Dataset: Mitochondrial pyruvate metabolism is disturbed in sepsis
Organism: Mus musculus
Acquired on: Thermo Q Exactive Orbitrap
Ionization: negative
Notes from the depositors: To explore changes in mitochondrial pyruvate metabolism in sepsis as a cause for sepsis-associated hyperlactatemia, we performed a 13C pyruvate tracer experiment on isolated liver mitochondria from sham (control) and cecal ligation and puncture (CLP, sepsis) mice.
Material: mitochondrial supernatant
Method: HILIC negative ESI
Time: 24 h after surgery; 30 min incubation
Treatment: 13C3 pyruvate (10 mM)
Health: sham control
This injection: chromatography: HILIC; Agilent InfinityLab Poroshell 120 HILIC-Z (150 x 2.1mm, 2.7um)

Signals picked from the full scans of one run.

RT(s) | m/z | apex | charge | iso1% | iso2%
892 | 113.061 | 1.4e6 | - | - | -
892 | 238.108 | 1.1e6 | - | - | -
892 | 156.067 | 1.1e6 | - | - | -
892 | 170.991 | 8.7e5 | - | - | -
892 | 236.129 | 4.0e5 | - | - | -
892 | 196.954 | 3.2e5 | - | - | -
894 | 440.049 | 7.9e5 | - | - | -
894 | 145.087 | 4.5e6 | - | - | -
894 | 181.045 | 1.6e6 | - | - | -
898 | 71.014 | 8.0e5 | - | - | -
898 | 142.022 | 4.3e5 | - | - | -
898 | 158.893 | 3.6e5 | - | - | -
898 | 216.087 | 3.5e5 | - | - | -
898 | 224.056 | 3.2e6 | 1 | 11 | -
899 | 101.024 | 8.1e6 | - | - | -
899 | 103.040 | 6.0e6 | - | - | -
899 | 87.009 | 6.0e6 | - | - | -
899 | 133.014 | 4.0e6 | - | - | -
899 | 97.029 | 2.5e6 | 1 | 6 | -
899 | 147.030 | 2.0e6 | - | - | -
899 | 99.006 | 6.2e5 | - | - | -
902 | 111.082 | 9.2e6 | 1 | 8 | -
902 | 237.074 | 5.2e5 | - | - | -
903 | 141.019 | 3.1e6 | - | - | -
904 | 147.030 | 1.8e6 | - | - | -
904 | 250.108 | 4.2e5 | - | - | -
905 | 180.066 | 4.8e5 | - | - | -
906 | 139.040 | 3.0e5 | - | - | -
906 | 205.035 | 1.9e6 | 1 | 9 | -
906 | 257.102 | 4.5e5 | - | - | -
907 | 141.019 | 2.7e6 | - | - | -
907 | 144.045 | 3.5e5 | - | - | -
907 | 167.035 | 4.7e5 | - | - | -
909 | 185.009 | 8.1e5 | - | - | -
909 | 227.090 | 4.2e5 | - | - | -
910 | 177.040 | 1.3e6 | - | - | -
910 | 208.134 | 2.9e6 | - | - | -
910 | 170.119 | 2.9e6 | - | - | -
910 | 159.066 | 2.2e6 | - | - | -
910 | 147.030 | 1.9e6 | - | - | -
910 | 244.118 | 3.3e5 | - | - | -
913 | 140.035 | 6.7e5 | - | - | -
913 | 229.127 | 3.2e5 | - | - | -
915 | 228.123 | 2.5e6 | - | - | -
915 | 240.160 | 8.3e5 | - | - | -
916 | 182.988 | 3.7e5 | - | - | -
920 | 186.113 | 1.7e6 | - | - | -
920 | 300.180 | 1.1e6 | - | - | -
920 | 191.056 | 8.1e5 | - | - | -
920 | 284.149 | 3.4e5 | - | - | -
920 | 209.137 | 4.1e5 | - | - | -
920 | 201.096 | 3.4e5 | - | - | -
921 | 185.082 | 8.0e5 | - | - | -
922 | 200.093 | 3.4e6 | - | - | -
922 | 254.139 | 4.4e5 | - | - | -
923 | 165.019 | 4.8e5 | - | - | -
923 | 244.155 | 7.5e5 | 1 | 14 | -
927 | 127.076 | 1.8e6 | - | - | -
927 | 136.077 | 6.7e5 | - | - | -
927 | 272.113 | 1.7e6 | - | - | -
931 | 147.030 | 1.2e6 | - | - | -
935 | 147.030 | 1.2e6 | - | - | -
935 | 219.050 | 6.2e5 | - | - | -
937 | 143.035 | 7.9e6 | - | - | -
941 | 99.045 | 1.6e6 | - | - | -
941 | 280.158 | 1.0e6 | - | - | -
941 | 144.038 | 4.9e5 | - | - | -
942 | 286.238 | 6.7e5 | - | - | -
943 | 239.079 | 3.6e5 | - | - | -
944 | 147.030 | 1.1e6 | - | - | -
945 | 121.029 | 4.0e6 | - | - | -
945 | 125.061 | 2.9e6 | 1 | 8 | -
945 | 100.934 | 7.3e6 | - | - | -
948 | 226.072 | 2.4e6 | 1 | 12 | -
948 | 273.181 | 4.1e5 | - | - | -
951 | 122.033 | 3.1e5 | - | - | -
952 | 173.009 | 3.3e6 | 1 | 7 | -
952 | 161.009 | 3.7e5 | - | - | -
955 | 99.082 | 8.8e5 | - | - | -
956 | 101.061 | 7.9e5 | - | - | -
958 | 147.030 | 1.0e6 | - | - | -
964 | 156.103 | 6.0e6 | - | - | -
965 | 147.030 | 1.1e6 | - | - | -
966 | 352.156 | 2.5e6 | - | - | -
966 | 128.108 | 3.4e5 | - | - | -
967 | 254.103 | 3.9e5 | - | - | -
969 | 100.934 | 7.8e6 | - | - | -
970 | 254.103 | 3.3e5 | - | - | -
971 | 131.071 | 1.9e6 | - | - | -
974 | 173.101 | 7.4e5 | - | - | -
976 | 100.934 | 7.5e6 | - | - | -
977 | 172.098 | 8.2e6 | - | - | -
977 | 271.202 | 3.8e5 | - | - | -
982 | 175.061 | 6.6e6 | - | - | -
984 | 246.980 | 3.2e5 | - | - | -
991 | 175.061 | 9.1e6 | 1 | 7 | 1
991 | 198.113 | 1.7e6 | - | - | -
991 | 151.040 | 5.9e5 | - | - | -
991 | 239.089 | 5.7e5 | - | - | -
991 | 270.134 | 2.8e6 | 1 | 16 | -
991 | 300.107 | 5.2e5 | - | - | -
992 | 147.030 | 1.0e6 | - | - | -
993 | 369.274 | 4.8e5 | 1 | 28 | -
993 | 353.160 | 3.6e5 | - | - | -
994 | 159.030 | 5.2e6 | - | - | -
995 | 288.180 | 3.4e6 | - | - | -
995 | 116.929 | 3.3e5 | - | - | -
995 | 175.061 | 8.4e6 | - | - | -
996 | 147.030 | 1.1e6 | - | - | -
996 | 289.184 | 4.7e5 | - | - | -
998 | 191.020 | 5.3e6 | 1 | 7 | -
999 | 112.085 | 4.6e5 | - | - | -
1000 | 156.103 | 5.9e6 | - | - | -
1000 | 147.030 | 1.0e6 | - | - | -
1001 | 224.129 | 3.2e6 | 1 | 13 | -
1003 | 100.934 | 7.7e6 | - | - | -
1003 | 241.105 | 7.1e5 | 1 | 12 | -
1003 | 160.106 | 3.8e6 | - | - | -
1003 | 160.033 | 6.0e5 | - | - | -
1003 | 260.105 | 4.6e5 | 1 | 23 | 35
1006 | 159.106 | 3.0e5 | - | - | -
1008 | 258.134 | 1.9e6 | - | - | -
1009 | 159.030 | 8.8e6 | - | - | -
1009 | 97.029 | 1.0e6 | - | - | -
1009 | 125.024 | 9.1e5 | - | - | -
1016 | 189.040 | 3.0e5 | - | - | -
1018 | 147.030 | 1.1e6 | - | - | -
1021 | 129.056 | 9.1e6 | - | - | -
1026 | 284.113 | 8.5e5 | 1 | 15 | -
1032 | 145.070 | 3.9e5 | - | - | -
1034 | 100.934 | 7.4e6 | - | - | -
1037 | 144.067 | 6.4e6 | - | - | -
1037 | 147.030 | 1.0e6 | - | - | -
1037 | 286.238 | 3.8e5 | - | - | -
1038 | 116.072 | 3.2e5 | - | - | -
1038 | 226.069 | 7.7e5 | - | - | -
1041 | 147.030 | 9.9e5 | - | - | -
1044 | 145.087 | 8.1e6 | - | - | -
1045 | 170.082 | 8.0e6 | - | - | -
1046 | 147.030 | 9.5e5 | - | - | -
1048 | 100.934 | 8.1e6 | - | - | -
1048 | 286.128 | 1.2e6 | 1 | 15 | -
1048 | 171.086 | 6.7e5 | - | - | -
1052 | 368.152 | 3.9e5 | - | - | -
1053 | 145.087 | 1.0e7 | 1 | 8 | -
1056 | 155.002 | 4.5e6 | - | - | -
1056 | 147.030 | 9.7e5 | - | - | -
1056 | 282.097 | 7.9e5 | - | - | -
1062 | 129.056 | 8.9e6 | - | - | -
1064 | 156.103 | 4.9e6 | - | - | -
1064 | 165.019 | 2.0e6 | 1 | 9 | -
1065 | 175.097 | 6.3e6 | 1 | 8 | -
1065 | 143.108 | 3.5e6 | - | - | -
1065 | 187.097 | 4.2e6 | - | - | -
1068 | 236.092 | 5.1e5 | - | - | -
1069 | 286.165 | 2.4e6 | - | - | -
1069 | 159.066 | 1.3e6 | 1 | 8 | -
1069 | 167.035 | 1.0e6 | 1 | 10 | -
1069 | 188.101 | 4.3e5 | - | - | -
1069 | 138.092 | 3.3e5 | - | - | -
1070 | 303.191 | 4.4e5 | - | - | -
1071 | 182.118 | 1.5e6 | - | - | -
1071 | 147.030 | 8.6e5 | - | - | -
1072 | 287.168 | 3.8e5 | - | - | -
1073 | 156.103 | 5.1e6 | - | - | -
1073 | 128.108 | 7.9e5 | - | - | -
1073 | 238.071 | 3.6e5 | - | - | -
1074 | 129.056 | 1.0e7 | - | - | -
1074 | 116.921 | 3.2e6 | - | - | -
1076 | 157.051 | 1.7e6 | - | - | -
1080 | 205.035 | 3.9e5 | - | - | -
1088 | 243.123 | 4.2e5 | - | - | -
1090 | 147.030 | 1.1e6 | - | - | -
1094 | 243.171 | 3.5e5 | - | - | -
1097 | 195.150 | 5.6e5 | - | - | -
1100 | 137.024 | 1.3e6 | - | - | -
1104 | 143.071 | 2.7e6 | - | - | -
1108 | 147.030 | 9.9e5 | - | - | -
1111 | 219.087 | 3.9e5 | - | - | -
1115 | 147.030 | 1.1e6 | - | - | -
1115 | 228.087 | 5.2e5 | - | - | -
1116 | 187.117 | 3.8e5 | - | - | -
1116 | 203.092 | 3.2e5 | - | - | -
1119 | 147.030 | 1.0e6 | - | - | -
1119 | 230.139 | 7.3e5 | - | - | -
1119 | 186.113 | 4.0e6 | - | - | -
1119 | 154.051 | 1.1e6 | - | - | -
1119 | 231.087 | 4.3e5 | - | - | -
1126 | 147.030 | 1.1e6 | - | - | -
1129 | 169.012 | 3.5e5 | - | - | -
1129 | 147.030 | 1.1e6 | - | - | -
1129 | 282.170 | 3.5e5 | - | - | -
1136 | 116.921 | 3.5e6 | - | - | -
1136 | 212.092 | 1.4e6 | - | - | -
1136 | 147.030 | 1.3e6 | - | - | -
1136 | 181.009 | 4.4e5 | - | - | -
1139 | 273.181 | 3.7e5 | - | - | -
1142 | 87.046 | 3.8e5 | - | - | -
1144 | 147.030 | 1.1e6 | - | - | -
1144 | 225.160 | 4.1e5 | - | - | -
1145 | 178.087 | 1.4e6 | - | - | -
1146 | 260.186 | 3.9e5 | - | - | -
1150 | 296.185 | 6.8e5 | - | - | -
1155 | 147.030 | 1.1e6 | - | - | -
1156 | 353.160 | 3.3e5 | - | - | -
1157 | 113.022 | 1.2e6 | - | - | -
1158 | 155.002 | 6.0e6 | - | - | -
1158 | 103.040 | 6.0e6 | - | - | -
1158 | 260.149 | 1.2e6 | - | - | -
1158 | 239.089 | 3.7e5 | - | - | -
1161 | 285.181 | 6.0e5 | - | - | -
1164 | 171.066 | 5.7e6 | - | - | -
1165 | 99.082 | 1.2e6 | - | - | -
1166 | 282.133 | 5.7e5 | - | - | -
1166 | 141.019 | 4.4e5 | - | - | -
1167 | 221.139 | 3.4e5 | - | - | -
1167 | 240.087 | 6.5e5 | - | - | -
1168 | 163.040 | 6.8e5 | - | - | -
1170 | 157.087 | 1.0e7 | - | - | -
1170 | 239.139 | 1.4e6 | 1 | 12 | -
1170 | 147.030 | 1.3e6 | - | - | -
1170 | 169.062 | 9.0e5 | - | - | -
1170 | 172.070 | 5.2e5 | - | - | -
1175 | 203.128 | 6.3e5 | - | - | -
1176 | 172.098 | 5.3e6 | 1 | 9 | -
1176 | 141.092 | 2.5e6 | 1 | 10 | -
1176 | 147.030 | 1.3e6 | - | - | -
1178 | 87.046 | 5.8e5 | - | - | -
1178 | 199.097 | 5.1e5 | - | - | -
1179 | 286.238 | 8.6e5 | - | - | -
1179 | 141.019 | 4.1e5 | - | - | -
1180 | 187.097 | 5.5e6 | - | - | -
1182 | 222.149 | 5.6e5 | - | - | -
1183 | 188.101 | 5.6e5 | - | - | -
1183 | 141.019 | 4.4e5 | - | - | -
1185 | 147.030 | 1.2e6 | - | - | -
1185 | 135.045 | 4.8e6 | - | - | -
1189 | 136.048 | 4.2e5 | - | - | -
1190 | 195.100 | 6.7e5 | - | - | -
1190 | 97.066 | 4.0e5 | - | - | -
1191 | 114.100 | 1.1e6 | - | - | -
1194 | 147.030 | 1.2e6 | - | - | -
1196 | 250.108 | 4.5e6 | 1 | 15 | -
1196 | 171.103 | 4.5e6 | 1 | 10 | -
1197 | 252.087 | 4.6e5 | - | - | -
1197 | 185.129 | 4.2e5 | - | - | -
1199 | 147.030 | 1.2e6 | - | - | -
1200 | 187.117 | 3.8e5 | - | - | -
1201 | 147.030 | 1.2e6 | - | - | -
1201 | 100.077 | 4.5e5 | - | - | -
1203 | 215.111 | 3.0e5 | - | - | -
1204 | 141.019 | 4.2e5 | - | - | -
1209 | 214.108 | 2.9e6 | - | - | -
1209 | 169.087 | 1.5e6 | 1 | 12 | -
1209 | 147.041 | 1.5e6 | - | - | -
1209 | 147.030 | 1.3e6 | - | - | -
1209 | 125.097 | 9.8e5 | - | - | -
1210 | 115.040 | 4.6e6 | - | - | -
1213 | 154.124 | 1.1e6 | - | - | -
1213 | 399.321 | 3.4e5 | - | - | -
1214 | 256.227 | 9.0e5 | 1 | 18 | -
1218 | 246.170 | 3.1e5 | - | - | -
1220 | 101.024 | 7.4e6 | - | - | -
1222 | 189.077 | 6.1e5 | - | - | -
1222 | 201.132 | 5.1e5 | - | - | -
1223 | 290.196 | 3.3e5 | - | - | -
1223 | 224.165 | 3.4e5 | - | - | -
1227 | 200.129 | 4.6e6 | - | - | -
1229 | 353.160 | 3.2e5 | - | - | -
1234 | 147.030 | 1.2e6 | - | - | -
1235 | 298.201 | 5.1e5 | - | - | -
1235 | 227.176 | 4.2e5 | - | - | -
1238 | 159.099 | 4.8e5 | - | - | -
1239 | 353.159 | 3.3e5 | - | - | -
1240 | 272.113 | 1.2e6 | 1 | 15 | -
1241 | 182.118 | 6.8e6 | 1 | 12 | -
1241 | 353.160 | 3.0e5 | - | - | -
1248 | 295.201 | 9.9e5 | - | - | -
1248 | 319.211 | 4.2e5 | - | - | -
1250 | 241.105 | 1.7e6 | 1 | 12 | -
1250 | 243.142 | 4.8e5 | - | - | -
1250 | 219.102 | 3.8e5 | - | - | -
1250 | 168.103 | 9.5e5 | - | - | -
1250 | 369.175 | 3.0e5 | - | - | -
1250 | 124.113 | 3.0e5 | - | - | -
1251 | 184.098 | 3.7e6 | - | - | -
1252 | 179.035 | 3.5e5 | - | - | -
1253 | 147.030 | 1.1e6 | - | - | -
1253 | 159.107 | 3.9e5 | - | - | -
1255 | 287.168 | 3.4e5 | - | - | -
1255 | 159.106 | 9.2e5 | - | - | -
1255 | 137.085 | 7.2e5 | - | - | -
1255 | 185.101 | 3.6e5 | - | - | -
1256 | 279.207 | 3.9e6 | 1 | 16 | -
1256 | 168.066 | 1.2e6 | - | - | -
1256 | 122.061 | 7.6e5 | - | - | -
1257 | 339.227 | 2.3e6 | 1 | 18 | -
1258 | 253.119 | 8.7e5 | - | - | -
1258 | 353.160 | 3.3e5 | - | - | -
1258 | 126.092 | 4.4e5 | - | - | -
1261 | 115.076 | 1.7e6 | - | - | -
1263 | 186.113 | 7.9e6 | 1 | 10 | -
1263 | 256.118 | 2.3e6 | - | - | -
1263 | 313.212 | 1.7e6 | 1 | 18 | -
1264 | 147.030 | 1.2e6 | - | - | -
1264 | 253.191 | 8.5e5 | - | - | -
1264 | 259.137 | 5.0e5 | - | - | -
1266 | 185.027 | 5.5e6 | - | - | -
1266 | 147.030 | 1.2e6 | - | - | -
1266 | 144.103 | 9.5e5 | - | - | -
1266 | 252.087 | 4.9e5 | - | - | -
1266 | 355.222 | 3.2e5 | - | - | -
1267 | 213.169 | 5.6e5 | - | - | -
1267 | 216.087 | 3.6e5 | - | - | -
1268 | 186.031 | 4.8e5 | - | - | -
1268 | 287.196 | 4.0e5 | - | - | -
1269 | 189.113 | 3.7e5 | - | - | -
1271 | 147.030 | 1.1e6 | - | - | -
1271 | 353.159 | 3.1e5 | - | - | -
1272 | 212.165 | 4.1e6 | - | - | -
1272 | 302.196 | 7.1e5 | - | - | -
1272 | 272.186 | 1.9e6 | - | - | -
1273 | 328.248 | 3.1e5 | - | - | -
1274 | 326.196 | 1.3e6 | 1 | 18 | -
1274 | 147.030 | 1.0e6 | - | - | -
1274 | 353.160 | 3.3e5 | - | - | -
1276 | 252.123 | 1.7e6 | - | - | -
1276 | 187.061 | 1.1e6 | - | - | -
1276 | 312.180 | 9.3e5 | 1 | 18 | -
1276 | 243.123 | 7.8e5 | - | - | -
1276 | 228.131 | 3.7e5 | - | - | -
1277 | 273.189 | 3.0e5 | - | - | -
1277 | 271.154 | 6.9e5 | - | - | -
1278 | 226.072 | 3.3e5 | - | - | -
1279 | 147.030 | 9.8e5 | - | - | -
1280 | 245.139 | 5.1e5 | - | - | -
1280 | 227.128 | 2.4e6 | - | - | -
1280 | 198.077 | 4.4e5 | - | - | -
1281 | 239.089 | 1.0e6 | - | - | -
1281 | 215.092 | 5.4e5 | - | - | -
1282 | 113.097 | 9.3e6 | 1 | 8 | -
1282 | 143.071 | 3.0e6 | - | - | -
1282 | 286.238 | 2.1e6 | 1 | 17 | -
1282 | 353.160 | 3.3e5 | - | - | -
1283 | 246.134 | 8.7e5 | - | - | -
1284 | 214.144 | 2.4e6 | - | - | -
1284 | 87.009 | 6.5e6 | - | - | -
1284 | 115.040 | 4.9e6 | - | - | -
1284 | 367.160 | 4.0e5 | - | - | -
1284 | 241.108 | 3.5e5 | - | - | -
1288 | 209.137 | 3.8e5 | - | - | -
1291 | 214.108 | 2.7e6 | 1 | 11 | -
1291 | 244.118 | 1.3e6 | 1 | 14 | -
1291 | 245.158 | 1.8e6 | - | - | -
1291 | 130.087 | 6.2e5 | - | - | -
1291 | 269.113 | 6.2e5 | - | - | -
1292 | 313.248 | 3.5e5 | - | - | -
1292 | 371.290 | 3.2e5 | - | - | -
1295 | 298.237 | 7.2e5 | - | - | -
1295 | 174.077 | 6.2e5 | - | - | -
1296 | 257.150 | 4.1e5 | - | - | -
1300 | 173.082 | 3.3e6 | 1 | 9 | -
1300 | 265.130 | 4.0e5 | - | - | -
1300 | 298.128 | 8.0e5 | - | - | -
1304 | 216.124 | 1.4e6 | - | - | -
1305 | 422.202 | 4.4e5 | - | - | -
1305 | 268.227 | 3.4e5 | - | - | -
1306 | 184.098 | 4.8e6 | 1 | 9 | -
1306 | 153.056 | 2.1e6 | - | - | -
1306 | 171.103 | 6.0e6 | 1 | 10 | -
1306 | 128.108 | 2.2e6 | 1 | 9 | -
1306 | 255.072 | 4.2e5 | - | - | -
1306 | 241.107 | 3.2e5 | - | - | -
1307 | 294.131 | 3.8e5 | - | - | -
1309 | 441.296 | 5.3e5 | - | - | -
1309 | 241.107 | 3.1e5 | - | - | -
1310 | 242.103 | 8.9e5 | - | - | -
1311 | 317.206 | 5.2e5 | - | - | -
1313 | 464.104 | 6.7e5 | 1 | 27 | -
1313 | 388.269 | 3.7e5 | - | - | -
1315 | 192.139 | 1.6e6 | 1 | 15 | -
1315 | 264.136 | 8.6e5 | - | - | -
1316 | 280.154 | 1.1e6 | - | - | -
1316 | 297.217 | 3.4e5 | - | - | -
1316 | 230.139 | 1.4e6 | 1 | 11 | -
1316 | 395.148 | 6.9e5 | - | - | -
1316 | 241.108 | 3.6e5 | - | - | -
1317 | 250.119 | 4.6e5 | - | - | -
1317 | 194.118 | 7.5e5 | - | - | -
1319 | 274.165 | 1.8e6 | - | - | -
1319 | 211.097 | 5.4e5 | - | - | -
1319 | 316.175 | 4.9e5 | - | - | -
1319 | 240.069 | 4.1e5 | - | - | -
1322 | 232.155 | 3.2e5 | - | - | -
1323 | 271.202 | 3.3e5 | - | - | -
1324 | 337.284 | 4.7e5 | - | - | -
1329 | 272.186 | 6.1e6 | 1 | 15 | -
1329 | 284.222 | 4.5e6 | 1 | 17 | -
1329 | 147.030 | 6.9e5 | - | - | -
1330 | 510.329 | 4.6e5 | - | - | -
